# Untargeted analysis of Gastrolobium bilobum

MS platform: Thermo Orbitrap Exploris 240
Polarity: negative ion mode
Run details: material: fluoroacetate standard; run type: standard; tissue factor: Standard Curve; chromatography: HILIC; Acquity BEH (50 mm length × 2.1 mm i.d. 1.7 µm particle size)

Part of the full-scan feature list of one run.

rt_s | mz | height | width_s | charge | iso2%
116 | 800.8465 | 4.8e4 | 3 | - | -
116 | 868.8350 | 3.1e4 | 1 | - | -
116 | 614.9047 | 2.8e4 | 1 | - | -
116 | 860.8474 | 9.9e4 | 2 | - | -
116 | 691.3806 | 8.6e4 | 2 | 2 | -
116 | 682.8919 | 6.1e4 | 2 | - | -
116 | 112.0152 | 4.3e4 | 9 | - | -
116 | 716.8858 | 6.8e4 | 2 | - | -
116 | 784.8733 | 5.5e4 | 1 | - | -
116 | 818.8656 | 4.0e4 | 1 | - | -
116 | 145.0507 | 3.3e4 | 4 | - | -
116 | 121.9132 | 2.7e4 | 1 | - | -
116 | 97.0119 | 8.5e4 | 2 | - | -
116 | 750.8796 | 5.0e4 | 2 | - | -
116 | 640.9117 | 4.3e4 | 1 | - | -
116 | 759.8678 | 3.0e4 | 1 | - | -
116 | 504.9363 | 9.1e4 | 2 | - | -
116 | 368.9615 | 8.6e4 | 2 | - | -
116 | 300.9741 | 8.1e4 | 2 | - | -
116 | 82.0285 | 3.0e4 | 2 | - | -
117 | 436.9491 | 8.4e4 | 2 | - | -
117 | 232.9867 | 6.6e4 | 2 | - | -
117 | 572.9242 | 6.3e4 | 1 | - | -
117 | 118.0159 | 2.6e4 | 2 | - | -
117 | 88.0040 | 3.1e4 | 8 | - | -
117 | 230.9983 | 3.0e4 | 1 | - | -
117 | 100.9050 | 5.6e4 | 2 | - | -
117 | 510.8814 | 4.8e4 | 6 | - | -
117 | 578.8689 | 3.9e4 | 6 | - | -
117 | 469.9132 | 4.7e4 | 8 | - | -
117 | 231.9447 | 2.9e4 | 2 | - | -
118 | 400.9092 | 8.4e4 | 11 | - | -
118 | 144.9774 | 3.5e4 | 16 | - | -
118 | 121.0394 | 2.9e4 | 1 | - | -
118 | 184.9843 | 2.6e4 | 4 | - | -
118 | 537.9005 | 2.6e4 | 4 | - | -
118 | 401.9255 | 6.1e4 | 11 | - | -
118 | 227.0592 | 5.3e4 | 6 | - | -
118 | 104.9538 | 3.0e4 | 1 | - | -
118 | 84.9907 | 2.9e4 | 6 | - | -
118 | 485.8418 | 2.8e4 | 2 | - | -
118 | 68.9958 | 5.7e4 | 1 | - | -
118 | 117.0197 | 2.5e4 | 1 | - | -
118 | 306.9192 | 1.1e5 | 10 | - | -
118 | 442.8940 | 9.0e4 | 7 | - | -
118 | 394.9074 | 2.8e4 | 1 | - | -
118 | 242.9435 | 2.5e4 | 2 | - | -
118 | 176.8174 | 4.4e4 | 4 | - | -
118 | 376.9036 | 3.4e4 | 5 | - | -
118 | 180.8129 | 3.3e4 | 5 | - | -
118 | 102.9021 | 2.5e4 | 1 | - | -
118 | 666.8401 | 3.2e4 | 4 | - | -
119 | 238.9317 | 8.9e4 | 11 | - | -
119 | 444.8911 | 2.7e4 | 5 | - | -
119 | 331.8417 | 2.5e4 | 1 | - | -
119 | 240.9288 | 3.0e4 | 6 | - | -
119 | 271.1664 | 2.9e4 | 4 | - | -
119 | 436.8787 | 2.7e4 | 2 | - | -
119 | 322.9139 | 2.6e4 | 1 | - | -
119 | 157.0119 | 2.6e4 | 2 | - | -
119 | 308.9161 | 4.8e4 | 10 | - | -
119 | 147.0187 | 3.7e4 | 4 | - | -
119 | 463.8810 | 2.9e4 | 4 | - | -
119 | 248.8871 | 2.5e4 | 3 | - | -
119 | 395.8936 | 5.5e4 | 10 | - | -
119 | 68.9957 | 7.2e4 | 2 | - | -
119 | 598.8532 | 6.9e4 | 6 | - | -
119 | 182.9779 | 5.0e4 | 1 | - | -
120 | 236.8304 | 3.5e4 | 1 | - | -
120 | 231.9242 | 3.1e4 | 6 | - | -
120 | 462.8782 | 2.0e5 | 11 | - | -
120 | 66.0098 | 9.6e4 | 2 | - | -
120 | 144.9918 | 2.7e4 | 3 | - | -
120 | 178.8152 | 5.6e4 | 16 | - | -
120 | 104.9538 | 4.4e4 | 9 | - | -
120 | 342.8763 | 2.7e4 | 1 | - | -
120 | 121.0393 | 2.4e4 | 1 | - | -
120 | 227.0553 | 5.0e4 | 3 | - | -
120 | 112.9804 | 3.0e4 | 1 | - | -
120 | 530.8655 | 1.2e5 | 10 | - | -
120 | 374.9065 | 7.6e4 | 10 | - | -
120 | 82.0285 | 3.3e4 | 6 | - | -
120 | 233.9299 | 3.1e4 | 4 | - | -
121 | 134.0347 | 3.1e4 | 2 | - | -
121 | 250.9647 | 2.9e4 | 2 | - | -
121 | 110.9339 | 2.6e4 | 3 | - | -
121 | 332.9220 | 8.5e4 | 18 | - | -
121 | 386.8591 | 3.4e4 | 10 | - | -
121 | 129.9364 | 3.4e4 | 9 | - | -
121 | 392.8955 | 5.1e4 | 10 | - | -
121 | 68.9959 | 6.3e4 | 3 | - | -
121 | 546.8384 | 2.5e4 | 1 | - | -
121 | 100.9050 | 5.0e4 | 4 | - | -
121 | 184.9928 | 3.0e4 | 6 | - | -
121 | 396.8929 | 4.0e4 | 3 | - | -
121 | 203.0739 | 3.0e4 | 4 | - | -
122 | 227.0588 | 5.0e4 | 3 | - | -
122 | 254.9261 | 2.3e4 | 1 | - | -
122 | 134.0346 | 2.8e4 | 1 | - | -
122 | 383.8808 | 2.5e4 | 2 | - | -
